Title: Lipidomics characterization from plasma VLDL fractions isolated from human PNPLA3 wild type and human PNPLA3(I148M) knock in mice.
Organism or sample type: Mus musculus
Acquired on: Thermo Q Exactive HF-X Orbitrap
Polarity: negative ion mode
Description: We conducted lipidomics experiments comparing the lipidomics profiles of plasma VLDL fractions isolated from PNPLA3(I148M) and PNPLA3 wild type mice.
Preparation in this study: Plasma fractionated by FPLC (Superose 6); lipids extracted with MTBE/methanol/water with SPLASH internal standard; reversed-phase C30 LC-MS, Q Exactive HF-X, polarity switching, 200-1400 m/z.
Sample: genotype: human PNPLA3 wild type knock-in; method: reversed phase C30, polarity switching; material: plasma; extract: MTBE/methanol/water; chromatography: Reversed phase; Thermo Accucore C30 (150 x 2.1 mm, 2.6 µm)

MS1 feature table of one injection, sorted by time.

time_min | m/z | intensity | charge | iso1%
12.63 | 229.1080 | 5.9e4 | - | -
12.64 | 828.5682 | 7.3e4 | - | -
12.66 | 200.9190 | 5.1e4 | - | -
12.67 | 756.9455 | 8.8e4 | - | -
12.67 | 304.9144 | 7.3e4 | - | -
12.69 | 852.5763 | 9.4e4 | - | -
12.69 | 231.0485 | 6.8e4 | - | -
12.71 | 249.1192 | 9.2e4 | - | -
12.71 | 249.1748 | 5.9e4 | - | -
12.71 | 588.8351 | 5.0e4 | - | -
12.72 | 248.8299 | 1.1e5 | - | -
12.72 | 650.5573 | 7.4e4 | - | -
12.74 | 642.8072 | 8.3e4 | - | -
12.76 | 207.9310 | 2.1e5 | - | -
12.76 | 299.9190 | 1.6e5 | - | -
12.76 | 250.9806 | 1.3e5 | - | -
12.76 | 224.9506 | 1.1e5 | - | -
12.76 | 285.9094 | 6.3e4 | - | -
12.79 | 649.5535 | 1.4e5 | - | -
12.79 | 218.0781 | 8.5e4 | - | -
12.79 | 317.0969 | 7.2e4 | - | -
12.81 | 300.0813 | 6.0e4 | - | -
12.81 | 658.8197 | 5.9e4 | - | -
12.81 | 507.2078 | 5.9e4 | - | -
12.82 | 249.9638 | 1.4e5 | - | -
12.82 | 311.1691 | 1.2e5 | - | -
12.82 | 287.0693 | 9.5e4 | - | -
12.82 | 735.5822 | 8.2e4 | - | -
12.82 | 315.0820 | 7.2e4 | - | -
12.82 | 284.9429 | 6.8e4 | - | -
12.82 | 688.9565 | 6.5e4 | - | -
12.82 | 638.8135 | 6.5e4 | - | -
12.82 | 455.1519 | 5.7e4 | - | -
12.84 | 396.8916 | 7.8e4 | - | -
12.84 | 458.8944 | 5.9e4 | - | -
12.85 | 249.0100 | 1.5e5 | - | -
12.85 | 586.8379 | 6.7e4 | - | -
12.85 | 634.8812 | 6.4e4 | - | -
12.88 | 467.4477 | 5.9e4 | - | -
12.88 | 443.1509 | 5.0e4 | - | -
12.90 | 331.9731 | 1.3e5 | - | -
12.90 | 350.8676 | 9.6e4 | - | -
12.90 | 262.9898 | 8.9e4 | - | -
12.91 | 249.9639 | 1.2e5 | - | -
12.91 | 562.8746 | 9.8e4 | - | -
12.91 | 514.9213 | 7.4e4 | - | -
12.91 | 499.4362 | 5.9e4 | - | -
12.93 | 248.9368 | 1.4e5 | - | -
12.93 | 224.9501 | 1.3e5 | - | -
12.93 | 280.0899 | 1.1e5 | - | -
12.93 | 247.7949 | 7.1e4 | - | -
12.93 | 828.5760 | 7.0e4 | - | -
12.93 | 300.0820 | 6.4e4 | - | -
12.93 | 231.0485 | 5.9e4 | - | -
12.93 | 239.1292 | 4.9e4 | - | -
12.94 | 301.1152 | 8.1e4 | - | -
12.94 | 621.8679 | 6.8e4 | - | -
12.97 | 362.9413 | 7.2e4 | - | -
13.00 | 294.9541 | 7.5e4 | - | -
13.00 | 384.9484 | 7.5e4 | - | -
13.01 | 249.9639 | 1.4e5 | - | -
13.01 | 304.9143 | 8.6e4 | - | -
13.01 | 222.8785 | 5.1e4 | - | -
13.04 | 248.9326 | 9.9e4 | - | -
13.04 | 249.1202 | 8.4e4 | - | -
13.06 | 231.0485 | 6.9e4 | - | -
13.07 | 403.0932 | 9.3e4 | - | -
13.07 | 562.8745 | 7.3e4 | - | -
13.07 | 203.0600 | 5.2e4 | - | -
13.10 | 312.9113 | 1.4e5 | - | -
13.10 | 248.8282 | 1.1e5 | - | -
13.10 | 838.9485 | 9.4e4 | - | -
13.12 | 228.9813 | 5.5e4 | - | -
13.13 | 540.9241 | 1.1e5 | - | -
13.13 | 200.9190 | 6.2e4 | - | -
13.15 | 249.9638 | 1.9e5 | - | -
13.15 | 249.0095 | 1.4e5 | - | -
13.15 | 300.0815 | 1.2e5 | - | -
13.16 | 640.8106 | 1.5e5 | - | -
13.16 | 253.1447 | 1.3e5 | - | -
13.16 | 770.9615 | 1.2e5 | - | -
13.16 | 248.7299 | 1.1e5 | - | -
13.16 | 610.8428 | 9.9e4 | - | -
13.16 | 460.8923 | 9.8e4 | - | -
13.16 | 427.1566 | 8.5e4 | - | -
13.16 | 372.1269 | 8.2e4 | - | -
13.16 | 315.1035 | 7.5e4 | - | -
13.16 | 554.9391 | 7.2e4 | - | -
13.17 | 536.9297 | 1.7e5 | - | -
13.17 | 482.9579 | 1.7e5 | - | -
13.17 | 1001.5681 | 1.6e5 | - | -
13.17 | 499.4364 | 1.4e5 | - | -
13.17 | 552.9428 | 1.3e5 | - | -
13.17 | 814.6008 | 1.3e5 | - | -
13.17 | 472.9364 | 1.3e5 | - | -
13.17 | 317.0969 | 1.2e5 | - | -
13.17 | 414.1249 | 1.2e5 | - | -
13.17 | 466.9449 | 1.1e5 | - | -
13.17 | 455.4115 | 1.1e5 | - | -
13.17 | 250.1603 | 1.1e5 | - | -
